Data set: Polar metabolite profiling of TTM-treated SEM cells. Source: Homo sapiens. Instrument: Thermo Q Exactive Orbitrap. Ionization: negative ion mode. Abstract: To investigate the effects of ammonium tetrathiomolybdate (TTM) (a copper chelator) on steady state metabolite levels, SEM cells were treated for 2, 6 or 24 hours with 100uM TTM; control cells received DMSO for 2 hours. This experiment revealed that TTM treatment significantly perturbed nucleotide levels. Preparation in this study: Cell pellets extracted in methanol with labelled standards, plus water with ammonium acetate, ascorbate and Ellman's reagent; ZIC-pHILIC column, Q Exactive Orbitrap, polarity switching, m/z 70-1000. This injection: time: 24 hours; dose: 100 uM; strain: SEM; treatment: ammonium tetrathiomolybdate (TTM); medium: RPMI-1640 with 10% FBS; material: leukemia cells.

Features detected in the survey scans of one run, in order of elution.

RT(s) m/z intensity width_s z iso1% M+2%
422 216.051 4.0e5 47 - - -
422 337.077 3.9e5 30 - - -
422 302.060 2.5e5 13 - - -
422 185.986 2.4e5 36 - - -
422 327.056 2.4e5 9 - - -
422 239.140 2.1e5 13 - - -
423 335.042 1.6e6 13 - - -
423 110.991 1.5e6 5 - - -
423 122.991 1.2e6 5 - - -
423 321.082 7.6e5 17 - - -
423 391.051 6.4e5 17 - - -
423 124.040 5.2e5 42 - - -
423 334.046 4.9e5 14 - - -
423 350.079 4.3e5 29 - - -
423 284.077 3.2e5 17 - - -
423 143.071 2.7e5 9 - - -
423 210.040 2.4e5 10 - - -
423 150.002 2.2e5 14 - - -
425 120.070 1.5e6 15 - - -
425 363.056 1.2e6 27 - - -
425 213.981 6.2e5 66 - - -
425 237.124 6.1e5 73 - - -
425 253.035 5.5e5 15 - - -
425 140.035 5.1e5 45 - - -
425 232.054 4.9e5 39 - - -
425 127.040 4.9e5 45 - - -
425 272.041 4.5e5 16 - - -
425 433.098 4.2e5 39 - - -
425 318.082 4.0e5 38 - - -
425 458.901 4.0e5 29 - - -
425 166.998 3.9e5 39 - - -
425 292.067 3.6e5 14 - - -
425 405.084 3.4e5 17 - - -
425 348.093 3.1e5 18 - - -
425 421.098 3.0e5 34 - - -
425 439.035 2.9e5 15 - - -
425 302.088 2.9e5 42 - - -
425 251.040 2.9e5 9 - - -
425 345.057 2.5e5 8 - - -
425 172.061 2.4e5 22 - - -
425 269.077 2.0e5 10 - - -
426 331.067 2.7e6 16 1 12 -
426 445.098 8.5e5 14 - - -
426 437.074 7.6e5 32 - - -
426 343.067 6.8e5 22 - - -
426 187.097 6.2e5 18 - - -
426 303.035 5.2e5 17 - - -
426 233.066 4.1e5 29 - - -
426 197.009 3.9e5 23 - - -
426 196.025 3.8e5 31 - - -
426 251.077 3.4e5 38 - - -
426 145.050 3.4e5 50 - - -
426 188.056 3.4e5 36 - - -
426 388.088 3.3e5 20 - - -
426 226.035 3.0e5 17 - - -
426 241.020 2.7e5 7 - - -
426 293.087 2.6e5 16 - - -
427 215.019 3.2e6 14 1 9 -
427 287.040 2.1e6 14 1 14 -
427 175.024 1.8e6 21 - - -
427 229.035 1.7e6 16 - - -
427 363.093 9.9e5 27 - - -
427 221.030 8.5e5 22 - - -
427 153.019 7.9e5 14 - - -
427 243.014 7.4e5 16 - - -
427 397.025 6.6e5 46 - - -
427 172.958 6.5e5 27 - - -
427 200.056 6.3e5 43 - - -
427 365.072 6.0e5 13 - - -
427 241.035 6.0e5 9 - - -
427 343.030 5.9e5 12 - - -
427 126.019 5.5e5 42 - - -
427 300.072 5.5e5 46 - - -
427 239.019 5.5e5 49 - - -
427 141.019 5.1e5 25 - - -
427 346.077 4.7e5 20 - - -
427 308.070 4.6e5 34 - - -
427 112.985 4.6e5 12 - - -
427 321.046 4.4e5 17 - - -
427 286.919 4.1e5 45 - - -
427 401.072 4.1e5 24 - - -
427 453.088 3.8e5 9 - - -
427 274.056 3.7e5 45 - - -
427 315.035 3.6e5 52 - - -
427 283.045 3.4e5 29 - - -
427 118.004 3.4e5 33 - - -
427 367.989 3.2e5 15 - - -
427 167.004 3.1e5 9 - - -
427 275.003 3.0e5 7 - - -
427 320.079 2.6e5 6 - - -
428 111.008 2.3e6 17 - - -
428 277.056 1.8e6 46 - - -
428 220.046 1.2e6 17 - - -
428 299.040 9.5e5 46 - - -
428 139.999 8.1e5 15 - - -
428 345.046 6.2e5 21 - - -
428 181.014 5.9e5 20 - - -
428 178.992 5.2e5 46 - - -
428 375.056 5.1e5 25 - - -
428 248.077 4.7e5 39 - - -
428 435.078 3.9e5 13 - - -
428 218.066 3.2e5 8 - - -
428 393.104 3.0e5 14 - - -
428 403.068 2.8e5 12 - - -
428 298.056 2.6e5 22 - - -
428 236.049 2.4e5 8 - - -
428 390.104 2.3e5 15 - - -
428 185.009 2.0e5 5 - - -
429 247.045 3.3e6 45 - - -
429 245.038 8.4e5 16 - - -
429 222.061 6.4e5 10 - - -
429 246.061 6.0e5 24 - - -
429 137.024 5.9e5 18 - - -
429 261.025 5.3e5 36 - - -
429 109.029 4.3e5 45 - - -
429 298.002 3.7e5 16 - - -
429 236.077 2.8e5 24 - - -
429 224.056 2.4e5 18 - - -
430 349.077 2.5e6 16 - - -
430 242.028 1.9e6 15 - - -
430 293.068 9.4e5 8 - - -
430 143.035 9.1e5 23 - - -
430 113.024 8.8e5 16 - - -
430 156.078 5.5e5 17 - - -
430 274.025 5.2e5 9 - - -
430 201.051 5.1e5 20 - - -
430 285.025 4.5e5 15 - - -
430 231.031 3.3e5 6 - - -
430 332.061 3.1e5 22 - - -
430 114.019 2.8e5 9 - - -
430 311.040 2.6e5 17 - - -
431 288.072 2.1e6 14 - - -
431 377.053 1.8e6 9 - - -
431 306.063 1.7e6 8 - - -
431 269.030 1.7e6 18 - - -
431 125.024 1.6e6 14 - - -
431 184.025 1.3e6 14 - - -
431 263.057 1.3e6 7 - - -
431 276.040 1.2e6 10 - - -
431 301.037 7.5e5 31 - - -
431 248.045 7.5e5 6 - - -
431 305.067 6.1e5 8 - - -
431 376.057 5.3e5 9 - - -
431 249.025 4.8e5 9 - - -
431 406.067 4.5e5 10 - - -
431 289.036 4.3e5 8 - - -
431 323.078 4.1e5 18 - - -
431 320.068 3.4e5 24 - - -
431 345.063 3.3e5 6 - - -
431 341.051 3.3e5 17 - - -
431 103.999 2.2e5 8 - - -
433 166.054 2.0e6 80 - - -
433 208.993 1.0e6 7 - - -
433 375.074 6.3e5 9 - - -
433 157.050 4.5e5 14 - - -
433 102.019 2.7e5 8 - - -
434 228.062 1.6e6 22 - - -
434 245.077 1.5e6 14 - - -
434 449.074 1.0e6 8 - - -
434 311.007 7.5e5 14 - - -
435 259.977 2.5e6 5 - - -
435 229.986 2.0e6 5 - - -
435 208.054 3.2e5 17 - - -
435 96.009 2.9e5 17 - - -
437 219.042 2.2e6 10 - - -
437 185.056 1.1e6 27 - - -
437 234.050 2.5e5 8 - - -
438 164.986 6.4e5 29 - - -
438 183.041 5.2e5 14 - - -
438 218.943 3.1e5 7 - - -
440 316.107 7.8e5 12 - - -
440 164.028 5.8e5 37 - - -
441 190.093 2.4e6 17 - - -
441 149.045 2.0e6 7 - - -
441 202.035 2.9e5 6 - - -
442 72.993 3.0e6 15 - - -
442 104.706 4.9e5 12 - - -
442 136.040 4.4e5 22 - - -
442 367.014 4.4e5 8 - - -
443 211.045 2.8e6 10 - - -
443 103.003 2.0e6 15 - - -
443 180.066 1.4e6 18 - - -
443 333.045 4.3e5 30 - - -
443 91.731 3.2e5 21 - - -
444 149.045 1.9e6 10 - - -
444 215.067 1.6e6 16 - - -
444 423.023 4.0e5 12 - - -
445 104.990 2.0e6 13 - - -
445 146.975 1.2e6 22 - - -
445 318.044 9.6e5 17 - - -
445 278.998 5.3e5 20 - - -
445 130.019 4.6e5 25 - - -
445 166.051 3.8e5 12 - - -
446 105.048 1.9e6 8 - - -
446 105.026 1.3e6 20 - - -
446 296.062 1.1e6 13 - - -
446 218.943 4.2e5 12 - - -
446 159.030 3.4e5 14 - - -
448 219.043 3.1e6 18 - - -
448 187.072 2.3e6 14 - - -
